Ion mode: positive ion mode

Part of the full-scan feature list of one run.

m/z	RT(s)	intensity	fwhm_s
182.083	113	1.5e2	4
165.057	113	9.5e1	3
355.072	113	5.9e1	5
113.026	113	5.1e1	5
136.077	113	5.0e1	4
485.107	113	4.3e1	4
355.068	113	4.6e1	5
313.038	113	3.7e1	5
241.158	114	4.0e1	12
307.082	116	7.8e1	6
158.964	117	1.2e2	12
414.156	117	1.1e2	2
210.064	118	4.4e1	4
138.094	120	7.3e1	4
122.071	120	3.4e1	3
412.157	120	1.0e2	3
158.005	120	8.8e1	26
473.205	120	6.2e1	3
143.038	121	4.1e1	4
305.087	121	3.5e1	3
152.057	122	4.7e1	2
147.051	123	8.6e1	4
392.108	124	5.8e1	4
130.969	128	8.0e1	30
113.966	129	1.4e2	29
128.954	129	6.1e1	32
158.963	130	1.6e2	19
342.138	130	9.6e1	3
186.959	130	5.6e1	20
124.041	131	1.0e2	2
332.057	132	1.2e2	3
764.121	132	5.2e1	5
932.039	132	3.7e1	4
1144.092	133	9.8e1	5
587.188	133	8.9e1	4
145.052	133	7.4e1	5
1466.153	133	7.2e1	4
1064.127	133	6.8e1	4
1043.163	133	6.1e1	4
1546.106	133	5.2e1	2
1430.243	133	4.6e1	4
1416.223	133	3.9e1	3
707.078	133	3.8e1	5
933.039	133	3.8e1	4
132.382	133	1.5e2	3
689.088	133	1.4e2	3
705.090	133	1.1e2	6
1467.134	133	9.5e1	4
1786.257	133	9.4e1	3
609.080	133	7.6e1	5
1517.135	133	6.2e1	3
456.149	133	5.3e1	4
1510.204	133	5.1e1	3
1437.191	133	4.9e1	4
785.042	133	4.2e1	5
1789.252	133	4.2e1	3
127.039	133	3.9e1	3
1840.178	133	3.7e1	4
1869.204	133	3.4e1	3
1413.221	134	1.6e2	3
1493.183	134	1.1e2	3
1224.125	134	5.9e1	4
1549.102	134	5.5e1	3
1600.233	134	3.6e1	3
1093.090	134	7.1e1	4
1137.163	134	4.9e1	3
412.007	134	4.7e1	4
684.164	134	4.7e1	4
1145.102	134	4.3e1	4
764.110	134	4.3e1	5
479.055	134	3.6e1	3
721.052	135	1.4e2	6
720.051	135	1.0e2	7
931.038	135	9.4e1	4
692.086	135	5.0e1	5
316.088	135	4.3e1	5
332.053	135	1.3e2	3
590.018	135	1.1e2	5
429.972	135	5.5e1	8
428.967	135	3.8e1	4
348.016	136	1.6e2	8
318.060	136	1.2e2	5
429.977	136	6.7e1	4
426.967	136	5.5e1	6
308.108	142	4.3e1	3
130.009	142	3.5e1	8
180.068	143	1.0e2	3
227.077	143	9.5e1	3
209.045	144	1.6e2	3
508.142	145	3.9e1	3
164.072	145	7.9e1	3
192.067	145	6.6e1	3
357.997	146	6.7e1	3
138.057	147	9.4e1	3
111.046	147	4.7e1	3
327.048	151	9.7e1	3
385.103	151	6.3e1	4
223.055	151	5.1e1	4
127.040	151	1.2e2	4
311.074	151	1.1e2	3
109.030	151	4.4e1	3
343.012	151	4.1e1	4
178.054	153	6.5e1	2
131.049	153	3.5e1	4
167.094	154	1.4e2	3
121.087	154	8.1e1	2
485.206	154	7.6e1	3
327.989	155	3.6e1	2
384.111	158	1.3e2	3
365.188	158	4.2e1	5
158.082	158	1.2e2	6
358.089	158	7.4e1	7
111.022	158	3.6e1	24
342.115	158	3.4e1	5
162.058	159	5.1e1	2
195.124	159	3.4e1	5
220.121	162	9.7e1	3
141.961	162	1.1e2	62
154.986	163	3.9e1	5
228.049	163	7.3e1	3
282.977	164	1.0e2	3
479.045	164	6.1e1	3
182.047	164	6.1e1	3
210.040	164	4.2e1	4
206.046	164	5.6e1	3
298.015	164	3.8e1	4
188.111	169	1.5e2	3
314.009	169	3.8e1	2
355.112	171	5.8e1	3
192.144	174	1.3e2	2
102.015	174	4.5e1	62
361.029	175	9.4e1	2
146.066	175	8.4e1	4
186.962	176	5.9e1	6
437.151	176	4.4e1	2
284.993	179	4.9e1	3
113.966	180	1.4e2	63
310.162	180	6.3e1	4
298.097	183	1.1e2	3
395.014	184	1.2e2	3
446.016	184	9.5e1	4
180.053	184	7.8e1	3
162.043	184	7.0e1	2
132.050	184	4.2e1	3
342.105	184	9.7e1	2
475.981	184	9.0e1	3
324.093	184	7.9e1	4
477.972	184	5.3e1	3
158.005	186	1.2e2	62
392.146	187	9.0e1	3
130.010	187	5.7e1	54
334.034	188	1.4e2	2
702.192	188	9.0e1	2
379.066	188	6.7e1	3
347.127	188	6.2e1	3
363.107	188	4.9e1	2
117.093	189	7.4e1	3
349.108	189	5.7e1	2
339.984	190	8.6e1	3
626.049	191	7.7e1	2
627.051	191	5.7e1	2
381.019	191	4.9e1	5
382.015	191	5.9e1	4
137.024	191	3.6e1	3
128.954	195	7.2e1	62
942.160	200	8.8e1	2
368.100	200	7.9e1	3
737.202	200	6.7e1	2
351.097	200	4.6e1	4
189.051	200	4.1e1	4
352.088	200	4.0e1	3
209.060	200	9.0e1	2
449.064	200	6.4e1	4
996.077	200	5.9e1	3
239.051	200	5.5e1	3
866.199	200	3.7e1	3
438.116	200	3.6e1	4
259.125	200	3.5e1	4
467.066	201	1.2e2	4
154.989	202	4.6e1	7
354.000	204	6.1e1	2
325.052	204	3.9e1	2
225.081	205	1.2e2	3
440.037	205	8.5e1	3
208.071	205	3.6e1	4
369.116	209	6.1e1	7
141.962	209	8.4e1	8
158.005	210	1.1e2	30
457.102	210	5.0e1	6
110.020	213	3.5e1	21
186.960	214	7.6e1	17
154.994	216	3.4e1	12
154.990	216	3.8e1	4
102.016	219	5.5e1	28
369.115	220	8.5e1	3
186.962	221	6.5e1	5
128.954	222	7.5e1	26
154.989	223	4.3e1	7
440.145	224	8.6e1	3
422.135	224	5.6e1	3
364.122	224	1.4e2	2
182.067	224	5.5e1	3
369.114	225	6.4e1	3
186.959	225	6.2e1	7
143.042	225	3.7e1	5
102.014	226	3.7e1	7
487.047	229	1.5e2	4
378.021	229	1.1e2	2
369.121	229	9.8e1	4
811.188	229	8.3e1	2
174.973	229	7.6e1	4
233.089	229	6.3e1	4
675.110	229	4.9e1	3
550.173	229	4.7e1	4
1213.249	229	4.2e1	3
643.155	229	3.7e1	3
406.090	229	3.5e1	3
207.418	229	1.5e2	2
175.041	229	1.4e2	3
325.111	229	1.1e2	2
369.115	229	1.1e2	3
993.244	229	1.0e2	2
797.202	229	9.2e1	3
609.135	229	9.1e1	2
667.100	229	8.0e1	3
373.112	229	6.9e1	3
459.060	229	5.0e1	4
774.237	229	4.1e1	2
145.054	229	3.7e1	4
739.200	229	3.4e1	4
349.068	230	4.1e1	3
388.245	230	4.0e1	4
925.131	230	3.8e1	3
923.112	231	3.8e1	4
452.029	231	1.0e2	2
534.990	231	7.0e1	3
239.066	231	6.2e1	4
479.073	231	6.0e1	2
269.060	231	5.8e1	3
383.124	231	5.7e1	4
382.098	231	5.3e1	4
398.113	231	3.9e1	3
423.075	232	7.8e1	3
595.155	232	7.7e1	3
431.108	232	5.4e1	3
177.082	232	5.0e1	2
531.978	232	4.1e1	4
219.062	232	3.8e1	4
558.184	232	3.5e1	3
209.155	234	1.5e2	3
193.128	234	8.7e1	3
154.994	234	4.0e1	3
186.961	235	7.4e1	4
102.014	235	4.3e1	6
607.101	236	3.6e1	3
355.117	236	9.4e1	3
373.127	236	8.4e1	3
154.985	236	3.9e1	4
741.209	237	1.2e2	3
441.044	237	1.2e2	3
795.216	237	9.8e1	4
611.153	237	8.8e1	3
635.144	237	3.6e1	3
411.083	238	9.7e1	5
208.072	238	7.7e1	3
224.069	238	7.0e1	5
386.115	238	6.8e1	3
810.109	238	6.2e1	4
664.083	238	4.6e1	3
790.243	238	3.9e1	4
309.050	238	3.9e1	4
539.186	239	5.2e1	2
387.193	240	6.4e1	3
209.156	241	1.0e2	4
191.034	241	5.2e1	2
189.129	241	3.7e1	4
191.146	241	4.6e1	3
432.269	242	6.6e1	4
492.146	244	1.2e2	3
186.961	245	7.2e1	8
757.205	246	1.0e2	4
538.193	246	4.6e1	4
538.174	247	3.5e1	6
1343.325	249	4.2e1	5
154.993	250	3.8e1	9
193.053	251	7.3e1	3
162.097	252	1.1e2	3
186.958	253	7.3e1	7
476.299	253	3.8e1	4
144.047	255	3.5e1	4
346.089	255	3.8e1	3
340.159	256	1.6e2	3
231.052	256	1.1e2	3
127.042	256	8.7e1	3
699.153	256	8.4e1	2
698.158	256	7.7e1	4
376.044	256	5.7e1	4
361.090	256	4.6e1	4
670.191	256	4.0e1	2
417.069	256	8.7e1	4
345.112	256	5.0e1	3
449.104	258	1.1e2	3
182.978	258	3.8e1	6
154.990	259	3.6e1	4
237.193	260	8.5e1	4
741.206	261	8.1e1	4
576.179	261	4.4e1	5
772.256	261	3.6e1	5
575.168	261	1.4e2	3
421.114	263	1.4e2	4
158.007	263	9.8e1	4
315.132	263	3.6e1	3
154.990	264	4.2e1	3
512.201	265	4.6e1	2
452.030	266	1.2e2	4
558.177	266	6.9e1	3
534.993	266	4.7e1	4
144.070	266	3.9e1	3
382.098	266	3.8e1	4
207.062	266	3.5e1	4
206.052	266	8.6e1	3
877.175	266	8.5e1	2
177.051	266	7.4e1	2
422.015	266	5.3e1	3
1010.048	266	3.4e1	2
532.986	267	4.3e1	4
269.058	267	3.7e1	2
128.954	269	7.4e1	57
182.975	271	4.4e1	5
564.347	272	3.6e1	3
154.989	272	4.4e1	11
207.141	273	1.5e2	3
225.150	273	9.5e1	4
440.110	273	8.6e1	3
441.120	273	3.7e1	4
933.240	273	4.5e1	5
575.169	274	3.5e1	4
528.052	276	1.1e2	4
632.071	276	9.8e1	3
186.959	276	7.9e1	35
674.105	276	6.4e1	3
1210.210	276	3.7e1	2
961.376	277	7.6e1	3
797.300	277	3.4e1	6
961.362	278	7.4e1	5
977.364	278	3.8e1	5
503.182	279	9.9e1	3
219.104	281	9.5e1	3
540.246	281	4.4e1	3
783.293	282	3.4e1	4
182.978	282	3.4e1	5
237.114	284	8.7e1	3
325.109	287	4.4e1	5
188.110	287	4.3e1	4
441.131	287	5.6e1	4
188.113	288	6.9e1	3
436.028	292	1.6e2	4
679.136	292	1.3e2	3
1385.256	292	1.1e2	3
426.159	292	8.9e1	2
619.070	292	8.0e1	5
1143.178	292	7.0e1	3
739.072	292	6.7e1	3
1413.219	292	5.9e1	3
373.076	292	5.7e1	4
331.122	292	5.7e1	4
545.116	292	5.0e1	4
681.150	293	1.1e2	3
363.067	293	1.0e2	4
517.127	293	9.9e1	5
633.097	293	9.3e1	2
1059.137	293	7.8e1	3
1073.142	293	7.7e1	5
413.011	293	7.2e1	3
503.115	293	5.9e1	3
987.195	293	5.7e1	4
589.101	293	5.1e1	4
440.007	293	4.6e1	4
367.017	293	3.9e1	5
365.044	293	1.3e2	9
412.008	293	9.3e1	4
339.072	293	8.1e1	8
327.069	293	6.2e1	5
733.072	293	5.5e1	3
531.106	293	4.3e1	4
350.009	294	1.4e2	5
825.299	294	3.9e1	5
441.134	294	5.3e1	4
251.191	294	3.7e1	3
436.176	295	8.8e1	3
365.174	296	4.2e1	3
561.151	296	7.0e1	3
416.135	296	4.3e1	3
341.084	297	1.6e2	3
436.023	297	1.4e2	4
947.261	297	9.1e1	4
698.180	297	9.0e1	2
737.076	297	8.0e1	3
372.129	297	6.3e1	2
393.996	297	5.9e1	4
